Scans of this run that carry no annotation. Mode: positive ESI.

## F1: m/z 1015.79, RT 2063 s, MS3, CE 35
[432.3167,74]
[504.7006,131]
[550.6157,47]
[627.5643,172]
[675.9952,43]
[724.6082,359]
[773.3034,160]
[788.7694,55]
[821.4554,983]
[822.0791,248]
[823.1029,37]
[825.7323,59]
[870.2136,102]
[883.6926,71]
[909.6360,131]
[917.5747,40]
[918.4850,1000]
[919.1356,429]
[967.2966,81]
[980.0746,89]
[995.5477,76]
[1001.7255,172]

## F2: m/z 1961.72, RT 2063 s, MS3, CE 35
[1723.2993,90]
[1760.9448,63]
[1836.2725,87]
[1866.6353,35]
[1878.8186,61]
[1886.3879,1000]
[1890.9045,38]
[1909.0967,140]
[1941.6233,924]
[1948.5020,227]
[1955.0115,201]

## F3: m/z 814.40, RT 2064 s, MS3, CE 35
[470.0455,434]
[504.9217,94]
[509.3856,104]
[518.4899,1000]
[531.9025,80]
[548.9644,102]
[550.5156,279]
[567.0599,683]
[568.0162,158]
[579.9584,199]
[606.3312,247]
[615.6524,437]
[647.3792,83]
[655.2517,685]
[663.9575,283]
[664.6362,136]
[668.9688,109]
[703.3631,398]
[704.0121,458]
[752.2831,407]
[790.9824,256]
[800.7656,438]

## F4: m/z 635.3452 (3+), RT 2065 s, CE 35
[367.3297,54]
[464.3549,90]
[513.3583,220]
[545.8745,201]
[550.3881,61]
[561.4982,92]
[573.8317,108]
[577.9196,75]
[597.2264,413]
[672.4711,194]
[673.1221,180]
[721.2454,288]
[769.6870,283]
[818.2780,418]
[819.0319,60]
[859.5388,187]
[860.2253,178]
[868.8530,123]
[895.2838,1000]
[896.0705,146]
[1858.3341,50]
[1875.8914,56]

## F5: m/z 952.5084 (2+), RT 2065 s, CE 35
[367.4215,117]
[550.4167,576]
[551.4483,132]
[561.3848,267]
[756.2599,136]
[769.7779,143]
[818.3680,372]
[868.6629,391]
[886.2061,126]
[895.2770,603]
[896.2368,170]
[898.5161,179]
[1006.6370,181]
[1343.6835,410]
[1344.7716,295]
[1354.7440,1000]
[1355.7844,803]
[1356.8795,133]
[1440.8070,192]
[1441.7924,145]
[1835.0243,162]
[1896.4539,123]

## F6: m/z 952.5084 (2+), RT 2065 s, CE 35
[464.4083,110]
[550.3841,532]
[561.3357,141]
[663.9638,103]
[818.2492,346]
[868.5165,241]
[869.1614,133]
[895.3952,717]
[898.4102,136]
[909.5381,84]
[917.4315,107]
[1006.5364,189]
[1343.8601,518]
[1344.7582,185]
[1354.7251,1000]
[1355.7277,516]
[1440.8296,278]
[1441.9225,93]
[1735.2742,244]
[1889.7853,355]
[1892.9594,147]
[1896.8685,91]

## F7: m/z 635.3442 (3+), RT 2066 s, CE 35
[367.3884,65]
[464.2204,66]
[481.1849,49]
[498.4379,42]
[513.3566,258]
[545.7770,320]
[550.3633,50]
[561.5195,52]
[573.6966,44]
[578.0255,54]
[597.0908,183]
[605.8057,54]
[668.9033,76]
[672.5608,575]
[678.0914,63]
[721.1801,264]
[769.5277,325]
[818.2754,501]
[859.7920,229]
[868.9582,99]
[895.3154,1000]
[1820.3502,123]

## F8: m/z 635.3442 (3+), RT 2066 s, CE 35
[464.4171,112]
[481.1544,88]
[513.4783,465]
[545.7158,167]
[546.5031,74]
[550.5059,63]
[561.4067,78]
[573.3983,73]
[578.3193,61]
[597.2532,342]
[672.5761,156]
[673.2938,130]
[721.2026,347]
[769.7281,172]
[770.5548,91]
[818.0173,144]
[818.7676,206]
[859.7336,162]
[860.4856,120]
[868.8533,100]
[895.2692,1000]
[896.2083,192]

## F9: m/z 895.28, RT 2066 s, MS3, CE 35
[307.7177,42]
[479.2114,43]
[624.4183,280]
[672.5226,114]
[697.5712,46]
[699.2339,49]
[721.1070,413]
[728.1329,38]
[734.1569,98]
[749.9902,125]
[760.9652,40]
[790.3292,122]
[794.7602,40]
[798.1071,1000]
[799.0989,91]
[832.6491,45]
[846.5671,409]
[847.2154,526]
[852.6790,140]
[881.1371,228]
[881.9091,112]
[886.4351,197]

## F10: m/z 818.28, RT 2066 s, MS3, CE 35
[308.2908,56]
[349.2926,123]
[479.3123,229]
[547.1666,130]
[600.5545,64]
[615.3945,57]
[623.0401,55]
[624.5176,72]
[643.9116,197]
[672.6785,223]
[692.9725,58]
[698.5945,85]
[721.1165,745]
[754.7099,64]
[769.8316,1000]
[770.8663,93]
[782.6835,109]
[788.5978,105]
[796.9368,103]
[804.2667,942]
[805.0912,54]
[808.9352,184]

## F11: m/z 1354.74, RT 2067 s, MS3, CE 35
[561.3494,69]
[600.5328,88]
[697.3563,38]
[776.6616,43]
[794.4495,95]
[812.5690,363]
[863.5013,38]
[891.6647,173]
[909.4960,303]
[960.2715,32]
[1006.6248,931]
[1027.8715,59]
[1045.6312,69]
[1063.4680,319]
[1142.7312,67]
[1154.5140,57]
[1160.6963,1000]
[1211.5364,33]
[1239.8237,47]
[1257.8291,262]
[1336.7743,38]

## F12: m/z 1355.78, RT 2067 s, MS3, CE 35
[406.4484,78]
[485.1273,57]
[544.4779,82]
[561.4422,81]
[562.5730,106]
[776.6636,86]
[795.4982,68]
[812.5472,240]
[813.5618,319]
[892.4702,158]
[949.7256,55]
[988.2935,162]
[1006.5421,463]
[1007.5614,639]
[1037.1160,74]
[1046.4287,185]
[1063.9136,60]
[1064.6151,186]
[1144.1857,53]
[1160.7256,575]
[1161.6960,1000]
[1258.9138,327]

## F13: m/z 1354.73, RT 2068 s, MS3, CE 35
[464.3342,36]
[679.3933,51]
[697.3549,73]
[776.4630,76]
[794.3748,118]
[794.9979,74]
[812.5797,339]
[891.5999,208]
[909.3890,88]
[910.0176,127]
[1000.3669,32]
[1006.6978,792]
[1027.7233,76]
[1045.5734,97]
[1063.7859,434]
[1142.9041,45]
[1160.7544,1000]
[1182.7725,41]
[1211.9353,51]
[1239.5781,183]
[1257.9008,193]
[1336.6562,158]

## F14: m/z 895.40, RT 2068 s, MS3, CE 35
[433.6876,100]
[437.3569,70]
[479.5295,103]
[582.6160,74]
[672.6728,42]
[675.7304,71]
[686.9492,200]
[698.8963,123]
[776.3015,92]
[784.4753,208]
[798.3903,1000]
[828.7093,203]
[838.6320,223]
[846.9737,87]
[878.0200,118]
[881.0676,106]
[882.0881,237]

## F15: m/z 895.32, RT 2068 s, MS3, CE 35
[277.1977,68]
[420.4929,111]
[479.5291,160]
[503.4496,181]
[517.2623,80]
[532.5662,75]
[624.1955,167]
[672.4041,72]
[704.9841,95]
[721.1298,68]
[734.3881,186]
[761.8742,90]
[784.6414,70]
[794.6973,102]
[798.1924,1000]
[838.2090,209]
[846.7303,852]
[859.8244,359]
[880.9944,768]
[881.7180,102]
[885.9346,151]
[886.6854,84]

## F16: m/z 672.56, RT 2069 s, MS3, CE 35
[349.1475,154]
[366.2690,86]
[401.3578,737]
[437.4541,180]
[446.5649,77]
[479.2891,275]
[485.0740,682]
[498.8187,545]
[526.8798,195]
[550.4510,341]
[575.4942,406]
[576.1644,98]
[624.2225,1000]
[653.6168,129]
[658.3646,477]
[658.9808,128]

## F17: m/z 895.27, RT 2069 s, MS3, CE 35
[420.3839,96]
[446.3315,65]
[479.1480,51]
[604.0531,63]
[624.2532,153]
[672.5551,113]
[679.1534,71]
[701.4874,90]
[721.1492,287]
[721.9605,84]
[749.6877,119]
[770.3444,82]
[783.9489,59]
[798.2808,1000]
[799.2174,47]
[818.2004,46]
[832.7834,89]
[846.8250,918]
[847.5155,47]
[881.6181,535]
[886.1944,130]
[887.1057,61]

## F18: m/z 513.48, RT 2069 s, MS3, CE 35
[481.0667,1000]
[482.4503,369]
[485.3726,201]

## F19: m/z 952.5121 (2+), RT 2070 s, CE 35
[367.1827,93]
[464.3459,100]
[550.3788,478]
[551.3942,128]
[561.3632,260]
[721.1809,85]
[769.7492,88]
[818.2367,235]
[868.7843,360]
[869.7049,85]
[895.3472,593]
[898.6441,178]
[995.7043,86]
[1006.5284,163]
[1343.8276,363]
[1344.7877,275]
[1354.7416,1000]
[1355.7661,665]
[1356.8730,92]
[1440.9081,216]
[1441.8585,183]
[1850.3390,270]

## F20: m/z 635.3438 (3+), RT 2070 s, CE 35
[367.2613,84]
[464.3531,85]
[513.4879,548]
[545.8248,340]
[550.4995,111]
[561.4698,77]
[573.9472,96]
[597.2800,502]
[669.2191,220]
[672.7148,607]
[721.1778,435]
[721.9708,68]
[769.8398,361]
[811.1415,57]
[818.2423,716]
[819.1341,115]
[859.5529,344]
[860.3121,360]
[868.7330,205]
[895.1482,1000]
[895.7742,773]
[1855.1990,77]

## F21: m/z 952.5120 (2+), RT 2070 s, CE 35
[367.3360,96]
[550.4067,489]
[561.3907,181]
[721.2192,85]
[756.1727,210]
[769.4296,128]
[818.2544,310]
[868.8713,233]
[895.2870,697]
[898.6218,170]
[909.6542,75]
[917.7430,115]
[1006.6595,77]
[1343.7491,370]
[1344.8281,244]
[1354.6890,1000]
[1355.7533,449]
[1440.8965,273]
[1441.8119,118]
[1737.0377,80]
[1768.9524,176]
[1904.1029,74]

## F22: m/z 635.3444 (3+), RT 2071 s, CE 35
[464.1883,81]
[513.4500,396]
[545.7173,193]
[550.4174,75]
[561.4794,113]
[597.2073,365]
[626.6592,77]
[668.8672,128]
[672.4547,274]
[720.9543,235]
[721.5760,106]
[769.5145,148]
[770.2495,105]
[818.2698,493]
[859.4887,267]
[860.1381,328]
[868.6677,326]
[895.2556,1000]
[1733.9525,86]
[1780.1423,108]
[1827.2722,107]
[1874.7601,171]

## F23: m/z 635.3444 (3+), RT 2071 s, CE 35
[367.1801,94]
[446.2841,74]
[464.3491,124]
[513.4505,513]
[545.8642,243]
[561.3113,79]
[573.8721,113]
[597.3044,473]
[598.0349,95]
[669.1822,210]
[672.7433,332]
[721.2180,498]
[769.7842,468]
[818.2039,511]
[819.1290,185]
[859.8356,428]
[868.8100,272]
[869.7492,118]
[895.1132,754]
[895.7366,1000]
[896.6481,78]
[1867.6227,106]

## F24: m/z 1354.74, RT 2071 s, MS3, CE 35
[464.3202,103]
[650.8549,34]
[662.5968,33]
[679.6064,96]
[697.3492,35]
[794.3334,82]
[812.6108,87]
[891.6417,177]
[909.7224,196]
[1006.4884,701]
[1007.1204,98]
[1027.6793,165]
[1063.5488,281]
[1085.4951,85]
[1160.6300,1000]
[1239.6128,72]

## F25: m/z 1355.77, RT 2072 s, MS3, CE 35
[476.0162,167]
[525.3386,194]
[561.4582,176]
[600.4135,127]
[618.6702,171]
[716.4527,219]
[794.5337,605]
[813.4164,310]
[891.4427,165]
[909.2766,533]
[910.0714,143]
[910.6962,435]
[960.8511,130]
[1006.5498,688]
[1007.6315,957]
[1063.7316,352]
[1064.6154,751]
[1161.1973,613]
[1161.8300,1000]
[1240.4263,586]
[1257.8379,164]
[1258.8235,624]

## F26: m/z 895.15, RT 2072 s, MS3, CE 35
[479.3172,60]
[584.4755,89]
[624.0655,190]
[636.7523,87]
[672.5752,197]
[673.2480,75]
[677.5322,87]
[697.6805,118]
[707.4588,105]
[721.0199,225]
[733.9597,165]
[749.9766,99]
[784.0084,118]
[789.1240,121]
[798.0098,413]
[798.7142,106]
[803.6677,58]
[833.2352,133]
[846.9337,1000]
[860.2755,92]
[881.2556,682]
[881.8565,70]

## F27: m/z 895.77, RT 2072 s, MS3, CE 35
[446.2592,97]
[479.4589,141]
[575.5926,111]
[624.0005,117]
[625.1015,86]
[673.3837,218]
[685.9293,119]
[697.5943,175]
[720.9060,170]
[721.6102,638]
[755.6922,93]
[790.4832,133]
[798.1672,1000]
[799.1144,414]
[830.8841,82]
[832.3953,113]
[839.5912,128]
[846.6607,686]
[847.3997,205]
[848.2821,83]
[881.5759,921]
[886.0234,597]

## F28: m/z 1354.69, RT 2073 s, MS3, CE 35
[561.3138,99]
[661.5859,44]
[672.4287,80]
[697.4398,94]
[707.6444,61]
[752.6928,36]
[766.1877,52]
[794.5514,325]
[812.4895,403]
[891.9242,126]
[909.7739,239]
[988.9313,33]
[1006.6121,1000]
[1040.0724,96]
[1045.6926,100]
[1063.4485,65]
[1085.6299,86]
[1160.6136,901]
[1221.3862,63]
[1239.8578,101]
[1257.6835,594]
[1336.6965,39]

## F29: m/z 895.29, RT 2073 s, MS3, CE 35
[447.3931,107]
[479.2321,112]
[525.6337,122]
[543.6973,57]
[565.6513,67]
[582.3930,68]
[624.1771,426]
[687.4789,70]
[721.7465,120]
[769.8538,100]
[783.9276,255]
[794.8226,153]
[795.4603,139]
[798.0285,1000]
[798.7553,109]
[833.2311,104]
[838.6732,82]
[846.6625,880]
[873.3488,515]
[881.2265,279]
[881.8788,76]
[885.9963,356]

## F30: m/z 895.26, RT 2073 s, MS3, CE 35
[550.4386,52]
[596.0975,33]
[620.4136,63]
[624.3771,44]
[672.7409,116]
[687.0124,34]
[701.1237,37]
[704.8324,43]
[705.8859,33]
[721.1438,120]
[749.5058,37]
[784.4896,33]
[798.1757,1000]
[817.4560,41]
[824.0162,42]
[832.4665,39]
[846.7645,577]
[858.8953,43]
[881.2606,520]

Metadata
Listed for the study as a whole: food metagenome, blank sample
MS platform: LTQ-FT (Thermo Fisher Scientific)
This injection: organism: food metagenome; food: Pork sausage Vienna
Project: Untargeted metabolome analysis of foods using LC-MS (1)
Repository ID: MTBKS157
